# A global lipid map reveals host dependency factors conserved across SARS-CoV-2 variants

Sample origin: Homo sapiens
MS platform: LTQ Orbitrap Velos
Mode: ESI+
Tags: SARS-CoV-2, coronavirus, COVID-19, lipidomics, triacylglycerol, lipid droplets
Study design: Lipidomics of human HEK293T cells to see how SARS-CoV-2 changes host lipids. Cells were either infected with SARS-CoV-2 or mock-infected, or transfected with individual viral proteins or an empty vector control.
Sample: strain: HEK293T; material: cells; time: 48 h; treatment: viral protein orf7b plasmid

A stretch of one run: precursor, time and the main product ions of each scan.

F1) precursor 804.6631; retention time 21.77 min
415.3653	12
419.3285	23
605.6489	31
618.9802	12
619.6916	59
663.5376	100
745.4927	56
746.7189	24
761.4069	81
786.4980	12

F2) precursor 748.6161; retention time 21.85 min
184.0529	100
185.0445	29
186.0464	10

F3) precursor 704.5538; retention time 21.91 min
184.0758	9
266.2880	7
267.2886	11
314.2802	8
339.2914	53
340.2949	100
341.2979	71
364.2637	8
365.2656	13
366.2708	6

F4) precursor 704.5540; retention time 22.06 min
339.3386	13
340.3437	18
341.3416	12
364.3029	37
365.3078	56
366.3015	31
393.3688	17
394.3456	11
563.5516	100
686.5554	23

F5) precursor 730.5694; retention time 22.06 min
184.0744	12
292.3021	8
293.3059	10
294.3102	5
339.2913	60
340.2948	100
341.2979	68
390.2791	9
391.2825	14
392.2860	10

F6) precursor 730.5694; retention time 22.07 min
339.3210	16
340.3239	23
341.3055	15
390.3113	62
391.3127	100
392.2849	57
589.5471	5
712.5478	28

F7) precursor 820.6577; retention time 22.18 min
184.0334	23
635.6043	39
679.7104	18
760.9723	7
761.6763	39
762.6581	100
777.0068	3
802.7285	5

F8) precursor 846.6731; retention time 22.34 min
661.6722	100
705.5907	22
788.6151	28

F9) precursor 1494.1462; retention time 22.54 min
605.6976	94
606.6123	62
607.4609	64
608.2933	17
692.5844	8
720.5857	8
746.6763	100
747.6324	43
748.5250	48
1353.3450	10

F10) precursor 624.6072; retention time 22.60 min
283.3381	16
295.2590	7
339.3845	11
386.2957	11
485.3424	8
548.5710	45
566.4539	100
567.3209	12
568.5651	9
606.5821	17

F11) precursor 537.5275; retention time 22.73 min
155.1327	10
169.1178	10
225.2113	20
263.3320	14
281.2626	100
282.1907	13
297.3480	16
299.3405	15
519.4606	7
537.5200	9

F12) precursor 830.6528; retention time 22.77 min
184.0745	12
185.0781	2
830.6533	100

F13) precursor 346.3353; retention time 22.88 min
93.1103	6
96.1249	5
111.1453	6
121.1645	16
135.0905	20
136.1571	5
149.1306	9
254.3144	50
271.2889	15
272.3176	100

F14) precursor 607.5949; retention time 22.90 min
299.2483	16
300.2614	28
301.3559	17
346.3976	11
347.3911	27
348.3872	22
495.2950	15
551.3040	100
572.5921	79
590.6013	63

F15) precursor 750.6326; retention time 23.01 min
184.0597	100
185.0378	31
186.0288	12

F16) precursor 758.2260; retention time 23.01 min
149.0458	44
167.0565	25
221.0858	26
225.0442	29
239.0965	28
281.0527	30
299.0636	100
355.0720	37
359.0306	72
415.0391	45

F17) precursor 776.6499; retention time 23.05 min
184.0211	100
185.0387	21
186.0347	6
414.2458	5
483.2521	3
635.5519	10
653.6137	3
733.5082	71

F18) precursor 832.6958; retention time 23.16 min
164.0092	7
184.0745	51
328.6790	5
356.9883	4
387.2957	5
415.3248	8
461.0403	4
691.5685	15
750.5396	4
774.5438	100

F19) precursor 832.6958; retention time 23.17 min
418.4136	9
446.2791	9
647.6281	44
691.6641	22
730.6150	16
731.6376	57
774.5994	100
775.6362	13
789.5717	17
814.6646	8

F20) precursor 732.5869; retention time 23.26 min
339.3245	6
340.3398	10
341.3267	6
364.3116	4
365.2880	6
392.3356	23
393.3553	38
394.3369	23
591.5782	100
714.5974	12

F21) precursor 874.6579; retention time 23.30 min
95.0866	8
109.1025	8
146.9836	7
184.0744	100
265.2555	10
267.9356	10
352.2910	9
425.4066	7
689.6469	98
815.5909	8

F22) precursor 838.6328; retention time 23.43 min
146.9828	100
467.2563	4
633.5857	43
653.6077	8
654.6113	23
655.5635	58
778.6046	9
779.5594	18
838.6349	8

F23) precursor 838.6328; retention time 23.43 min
655.6182	19
777.6421	8
778.8525	79
779.8516	100

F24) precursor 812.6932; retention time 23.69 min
146.9825	9
184.0746	100
207.9995	24
264.2691	14
265.2740	6
605.5533	7
629.5475	6
678.7789	5
719.7842	5
753.5734	7

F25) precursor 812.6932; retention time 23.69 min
184.0979	5
605.6313	3
627.6339	3
630.6165	3
631.7170	5
632.6957	13
671.6634	9
753.4801	24
794.6537	100

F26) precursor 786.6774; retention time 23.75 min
184.0205	22
605.6044	4
606.5715	16
645.6050	8
768.6228	100

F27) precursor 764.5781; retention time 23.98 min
146.9826	39
600.6112	4
640.6036	100

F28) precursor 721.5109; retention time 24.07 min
184.0617	100
437.2874	31
465.2930	18
580.6175	24
623.6339	26
660.9487	19
661.7822	19
677.5469	14
702.7427	38
703.6440	40

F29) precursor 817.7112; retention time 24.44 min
184.0118	100
185.0250	23
186.1018	6
798.6724	20
799.6944	20

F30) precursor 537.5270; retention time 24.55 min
113.1324	15
127.0733	16
141.1884	25
169.1142	19
183.2243	11
239.2943	17
281.2117	100
282.1998	12
297.3000	34
299.2697	13

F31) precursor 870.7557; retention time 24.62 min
184.0094	12
632.5702	19
650.5578	9
794.6586	100
811.2628	4
812.5248	37

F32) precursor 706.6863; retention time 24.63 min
184.1343	55
576.6293	14
580.4624	91
630.7481	100
646.8024	23
648.6473	64
663.7714	15
675.5961	22
688.8644	17
689.7470	26

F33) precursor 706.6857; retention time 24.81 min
177.0991	4
184.0744	100
275.8614	4
280.2667	5
288.8782	4
299.2265	5
377.8853	4
536.1256	4
580.3669	12

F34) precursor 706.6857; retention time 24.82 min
184.1101	76
565.7212	27
579.5953	60
580.6895	71
587.0793	34
630.5731	69
647.9001	29
648.6287	39
675.7899	95
688.7715	100

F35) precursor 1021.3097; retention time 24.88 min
431.0670	43
710.6849	60
711.5052	56
743.1987	40
903.4720	41
939.5252	35
961.5815	100
962.6666	77
988.8436	49
1003.8458	79

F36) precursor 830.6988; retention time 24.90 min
184.0123	100
185.0094	5
811.7526	5
812.6999	5

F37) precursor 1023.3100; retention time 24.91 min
146.9826	100
324.0393	6
817.7164	23
818.7188	11
839.6920	71
840.6970	53
843.0155	5
918.4512	7
963.6884	10
964.6844	7

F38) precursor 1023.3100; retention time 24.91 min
839.7528	28
840.7958	14
963.6594	100
964.7065	56

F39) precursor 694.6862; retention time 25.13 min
338.3770	64
339.3747	76
382.4203	15
383.4296	34
474.4352	14
618.6392	60
632.9759	14
636.5083	33
663.4619	20
676.7300	100

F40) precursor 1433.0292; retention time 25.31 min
586.2311	68
839.5651	77
844.3529	80
855.8995	62
857.7794	99
868.7000	100
871.4226	72
885.5685	56
886.4609	75
1374.5111	82

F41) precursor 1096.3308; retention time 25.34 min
267.9089	30
684.6205	37
788.6685	40
1014.9835	100
1016.0432	48
1037.6116	32
1039.0592	67
1078.1138	47
1079.0099	86
1079.8717	35

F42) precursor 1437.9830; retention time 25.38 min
561.4802	9
575.5289	33
589.5220	32
603.5734	9
835.4572	19
837.4966	5
849.4744	96
863.4674	100
875.4274	6
877.4633	27

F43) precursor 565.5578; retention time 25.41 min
127.1056	19
141.1058	18
155.1584	28
169.1570	22
183.1943	30
239.2586	24
253.2644	37
291.3535	48
297.3506	48
309.3715	100

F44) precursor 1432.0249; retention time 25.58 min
843.3937	28
853.4316	23
857.4885	30
859.4900	31
871.4353	100
1027.6740	15
1357.9691	24
1386.2194	25
1403.3684	17
1414.1514	23

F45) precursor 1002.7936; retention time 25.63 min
400.3109	10
504.3987	9
656.7985	13
657.6734	12
738.5751	20
934.7170	9
983.8375	44
984.8374	46
985.8597	12
1002.7870	100

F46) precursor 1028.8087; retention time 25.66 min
504.4358	31
746.6674	16
764.6631	100
946.7017	11
968.6907	21
969.6754	25
982.8463	12
998.9138	27
1010.1242	12
1011.0163	17

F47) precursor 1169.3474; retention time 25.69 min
887.9484	16
955.9204	18
1026.1542	37
1026.9851	27
1052.7675	16
1080.2114	16
1110.4077	30
1112.0930	18
1152.5977	100
1153.2362	19

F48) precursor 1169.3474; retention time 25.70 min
885.7228	31
913.8991	30
1024.7405	28
1050.9048	60
1051.8710	65
1108.7616	49
1110.4315	28
1111.8943	32
1151.1410	100
1152.1287	86

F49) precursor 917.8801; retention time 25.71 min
268.3018	5
338.3078	9
367.3343	100
368.3377	5
605.6025	42
606.6056	4
917.8823	34

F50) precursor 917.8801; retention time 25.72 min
605.9160	100
899.8514	15

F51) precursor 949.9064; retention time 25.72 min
268.3017	8
338.3075	17
339.3108	5
399.3605	100
400.3638	37
605.6019	56
606.6050	46

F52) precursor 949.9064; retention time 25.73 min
268.3257	7
399.3203	61
399.9329	84
605.4758	63
606.1588	100
931.8815	3

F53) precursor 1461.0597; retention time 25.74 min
853.6586	58
854.5317	43
858.5518	30
867.4968	50
868.5190	31
871.5875	67
872.5992	61
885.5632	49
886.5552	100
1443.3351	28

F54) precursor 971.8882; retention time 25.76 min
840.9729	4
896.0378	4
940.0256	100
940.9965	44
954.0144	4

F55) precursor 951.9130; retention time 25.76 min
268.3015	8
338.3071	15
339.3105	15
399.3603	80
400.3636	100
401.3664	36
605.6012	22
606.6047	67
607.6079	68
951.9150	9

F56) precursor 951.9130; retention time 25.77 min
399.3698	47
400.3423	57
401.3294	21
605.6501	29
606.6249	100
607.5709	83
933.7684	3

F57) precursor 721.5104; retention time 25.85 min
184.0786	100
312.3631	19
397.2917	54
437.2408	57
491.4586	29
597.5228	28
636.5385	22
661.3258	24
702.7258	41
703.5215	63

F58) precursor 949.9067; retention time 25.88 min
146.9827	4
268.3015	8
338.3073	18
399.3603	100
605.6015	71

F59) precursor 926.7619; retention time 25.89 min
504.3711	27
522.3773	14
582.6364	13
643.5840	22
644.5641	28
662.6436	48
867.8486	16
868.6998	16
908.7807	35
926.7688	100

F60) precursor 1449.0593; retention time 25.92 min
850.5479	22
853.6445	50
854.5415	40
855.5406	71
871.4794	49
872.5969	91
873.4838	78
874.5415	100
882.6382	22
899.5139	33

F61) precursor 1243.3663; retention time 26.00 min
846.2046	29
864.5528	22
896.8054	21
904.2828	27
905.6075	21
923.8210	42
924.8133	48
1183.8380	29
1225.8982	100
1226.8993	59

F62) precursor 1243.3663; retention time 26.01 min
621.3447	21
622.2133	35
801.6474	23
802.6047	21
903.4372	78
904.5519	79
905.5714	25
922.7334	42
1225.0231	100
1226.1185	88

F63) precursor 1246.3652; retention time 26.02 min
849.5910	14
875.6588	11
896.9186	19
897.8451	52
898.8108	16
907.5569	20
1178.4825	16
1186.6788	13
1227.9886	100
1228.9922	27

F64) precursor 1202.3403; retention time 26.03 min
149.0458	62
167.0566	35
221.0862	53
225.0443	70
239.0961	50
285.0108	35
299.0634	100
300.0626	30
355.0717	49
359.0301	88

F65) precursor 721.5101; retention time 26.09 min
184.0529	96
364.3066	41
397.2783	82
580.5046	31
597.5245	49
623.5770	40
639.1557	36
702.6684	100
703.6035	83
704.6929	32

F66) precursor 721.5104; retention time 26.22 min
184.1493	87
397.3549	58
437.3527	44
465.2439	54
581.6584	69
595.3062	84
653.1713	43
663.4318	68
702.7690	66
703.7229	100

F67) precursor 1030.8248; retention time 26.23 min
504.3281	46
766.5862	100
847.8873	27
948.8118	56
962.8594	46
970.9133	28
971.8829	17
972.9373	13
1011.7441	15
1012.7908	33

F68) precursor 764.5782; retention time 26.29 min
465.3889	46
467.4037	39
491.4002	45
493.4237	100
519.4301	32
521.4599	44
547.5026	29
549.4658	40
575.5890	35
746.6121	38

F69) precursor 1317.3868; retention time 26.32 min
686.2885	51
727.8791	30
781.8480	29
1164.1140	29
1256.6577	32
1272.3652	22
1281.4070	25
1290.0902	25
1299.0854	100
1299.8390	74

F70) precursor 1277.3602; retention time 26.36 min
281.0381	41
341.0393	47
342.1724	44
355.0825	100
357.1279	49
429.1243	80
430.2790	33
431.1793	68
503.1385	36
504.1535	31

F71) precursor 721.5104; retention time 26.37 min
184.0478	83
437.2828	38
595.3242	100
597.5496	48
623.6607	32
639.3998	49
661.6406	68
663.5613	50
702.7551	40
703.6902	62

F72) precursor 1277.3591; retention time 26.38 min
281.0434	45
341.0645	46
355.0960	100
356.0732	69
429.1157	100
430.0354	45
503.2274	38
1217.8976	39
1224.1272	41
1242.0453	45

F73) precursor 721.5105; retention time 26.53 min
184.0372	95
364.4189	44
397.2418	75
437.3118	46
595.3174	66
623.6677	75
639.0136	55
661.3950	65
702.8983	61
703.8058	100

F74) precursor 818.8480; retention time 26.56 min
551.4562	75
552.1216	100
605.6052	22

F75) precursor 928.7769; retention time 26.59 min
617.5578	5
643.4413	9
644.6715	5
645.5565	7
646.5464	5
672.5618	7
910.0525	6
910.6909	39
911.7002	8
928.7729	100

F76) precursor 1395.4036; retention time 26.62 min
514.2508	13
872.4476	41
966.0157	100
1190.4026	25
1193.3688	55
1249.1538	13
1261.1553	83
1351.2195	43
1353.0280	21
1377.0701	43

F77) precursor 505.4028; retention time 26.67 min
252.9413	44
423.2422	16
431.5090	16
445.1063	42
447.2070	29
469.2789	19
486.8603	30
487.5462	100
488.4171	62
496.8376	33

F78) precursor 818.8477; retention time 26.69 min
268.3147	34
551.6335	100
552.2817	34
605.6229	15

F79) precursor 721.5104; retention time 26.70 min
184.1091	46
338.4108	31
365.4505	27
397.3993	26
437.3992	18
636.1099	18
661.5557	100
663.6546	42
702.8237	95
703.7578	62

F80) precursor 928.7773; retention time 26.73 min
504.4460	6
643.5522	11
644.6665	9
646.6354	5
664.6740	8
868.6791	7
869.7686	5
910.6817	34
911.7433	12
928.7788	100

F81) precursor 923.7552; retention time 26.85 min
579.6330	23
595.4627	90
619.4658	30
621.4869	28
641.5206	40
667.5719	49
669.7532	28
671.5176	38
864.6980	100
865.5953	37

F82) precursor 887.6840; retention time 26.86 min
702.7722	1
854.8345	2
855.8331	1
856.8358	4
857.7318	1
871.7467	1
887.6856	100

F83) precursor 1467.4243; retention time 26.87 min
604.5431	57
834.5273	74
847.3102	48
863.6980	89
864.5217	67
875.4716	89
877.7839	64
878.4529	100
992.9988	55
1403.8650	44

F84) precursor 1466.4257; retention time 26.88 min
589.4376	75
863.5800	41
864.7971	46
873.7118	50
876.9595	100
991.9434	65
1192.8588	42
1411.2629	51
1423.0734	55
1449.2822	69

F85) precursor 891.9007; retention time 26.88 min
268.3015	6
338.3074	13
341.3545	100
605.6016	74
891.9030	5

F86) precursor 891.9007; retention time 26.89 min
341.7009	100
605.7330	85
606.3705	31

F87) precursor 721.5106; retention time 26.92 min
184.0158	69
364.4094	37
397.2972	33
437.2852	40
465.3760	30
636.1750	32
663.6505	44
702.8037	53
703.6788	100
704.6189	29

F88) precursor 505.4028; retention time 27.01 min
252.9917	44
355.2043	15
423.1154	21
433.4537	10
445.3082	14
447.3037	22
486.5369	14
487.5706	100
488.5037	11
496.8220	13

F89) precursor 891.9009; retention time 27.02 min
268.3014	7
338.3075	14
341.3545	100
605.6016	73
891.9026	4

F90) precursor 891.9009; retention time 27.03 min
341.6946	100
605.7367	84
606.3755	33

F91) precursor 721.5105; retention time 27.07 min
184.0792	98
364.3849	38
366.4529	65
397.2317	71
437.2830	39
653.2549	40
661.7021	90
663.4132	48
703.5046	100
704.5780	41

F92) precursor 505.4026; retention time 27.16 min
253.0361	38
387.1387	12
445.2762	17
446.4624	11
447.2422	35
471.9465	12
486.5941	14
487.5467	100
488.5636	28
496.6613	18

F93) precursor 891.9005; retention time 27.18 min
268.3018	6
338.3079	13
341.3548	100
605.6022	75
891.9022	5

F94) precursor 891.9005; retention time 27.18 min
268.3229	7
605.6781	100
606.3051	45

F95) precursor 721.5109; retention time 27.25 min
184.0757	100
185.1105	33
365.4079	27
597.6428	42
623.5853	31
660.7720	36
661.5137	35
663.4542	66
702.6049	44
703.6027	90

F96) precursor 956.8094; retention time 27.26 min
478.3871	35
657.5976	100
658.7410	76
672.5402	53
673.6572	41
700.7236	53
718.7308	81
896.7829	43
938.2037	46
939.0747	78

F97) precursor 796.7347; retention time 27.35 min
496.4445	59
497.4601	50
522.4388	80
523.4500	100
524.4513	68
525.4559	62
550.4631	71
551.4721	95
578.5060	29
579.5542	51

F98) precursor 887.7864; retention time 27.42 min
123.1164	21
153.0973	19
184.0750	100
269.8091	20
270.7644	23
292.8052	21
367.3323	65
451.2739	21
601.5699	29
827.7017	28

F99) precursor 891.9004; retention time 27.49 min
268.3016	6
338.3074	13
341.3545	100
605.6016	76
891.8990	4

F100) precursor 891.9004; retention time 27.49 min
268.3075	5
605.6835	100
606.2957	43

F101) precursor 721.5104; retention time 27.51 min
184.0764	34
365.3030	75
382.3937	100
383.3891	20
397.3167	41
660.6718	74
661.5898	46
663.5255	18
702.7994	24
703.7075	40

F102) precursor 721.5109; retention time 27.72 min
183.9947	100
382.3575	26
464.3096	26
580.5096	31
639.2920	44
660.6990	24
661.6076	42
663.5413	23
702.7076	51
703.6221	92

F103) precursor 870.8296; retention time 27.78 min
404.3680	37
551.4454	73
583.9719	38
587.2338	71
613.4797	100
751.6956	42
768.2122	46
827.4537	33
852.9207	80
853.8640	55

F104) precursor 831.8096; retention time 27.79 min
523.5541	10
524.5637	26
525.5521	19
570.6398	38
571.6412	100
572.6304	88
575.5682	4
813.9349	5
814.8636	7

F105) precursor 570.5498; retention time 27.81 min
121.0689	5
135.0771	11
149.0987	7
225.1397	54
254.2698	27
271.2920	8
272.2673	100
299.2184	12
328.2813	15
496.5413	8

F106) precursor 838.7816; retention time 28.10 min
538.5258	34
539.5187	28
551.5535	27
552.5162	33
553.5308	26
563.5195	25
564.5326	85
565.5168	100
578.5383	34
579.5250	31

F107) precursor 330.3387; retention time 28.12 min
70.0405	35
87.9951	21
119.1208	16
213.1552	24
254.0177	65
287.2614	27
313.2626	57
330.3430	100

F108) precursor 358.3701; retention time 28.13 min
137.0029	7
164.1444	5
270.0262	6
288.1769	21
297.7275	16
339.3620	100
341.3062	27

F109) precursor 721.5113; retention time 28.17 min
184.0733	81
351.3297	90
397.2932	39
437.4855	34
595.5771	35
660.9045	64
661.6606	39
663.3751	42
702.7845	64
703.6531	100

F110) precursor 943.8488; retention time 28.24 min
615.5305	18
645.4896	14
657.7047	14
659.6432	24
673.5579	16
883.7557	31
897.7839	12
925.7933	29
926.8534	16
943.8390	100

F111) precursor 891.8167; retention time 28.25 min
268.3015	6
338.3077	13
341.3548	100
605.6019	73

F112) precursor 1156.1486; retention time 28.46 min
268.3018	11
338.3077	28
339.3109	9
605.6022	100
606.6053	70
607.6085	4

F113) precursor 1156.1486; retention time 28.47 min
268.3189	5
338.3530	15
605.7263	100
606.4161	36
1138.0703	10

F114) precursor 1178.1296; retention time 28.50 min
130.9041	5
131.0155	5
131.1270	1
840.8298	1
1160.1221	1
1178.1306	100

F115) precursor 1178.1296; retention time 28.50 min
840.9411	84
841.9412	26
1160.2306	99
1161.2660	100
1162.3309	29

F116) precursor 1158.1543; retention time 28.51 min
268.3016	9
269.3050	4
338.3075	23
339.3107	13
605.6021	69
606.6050	100
607.6082	28
1158.1550	3

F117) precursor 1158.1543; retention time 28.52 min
268.3175	4
338.3731	11
339.3398	6
605.8353	100
606.6769	82
607.3676	60
1139.1073	13
1140.1531	4

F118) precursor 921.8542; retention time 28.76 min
563.6845	25
597.4269	16
615.6571	16
627.5906	25
635.7286	100
637.4355	43
639.6504	29
665.5323	21
903.7421	23
904.7056	16
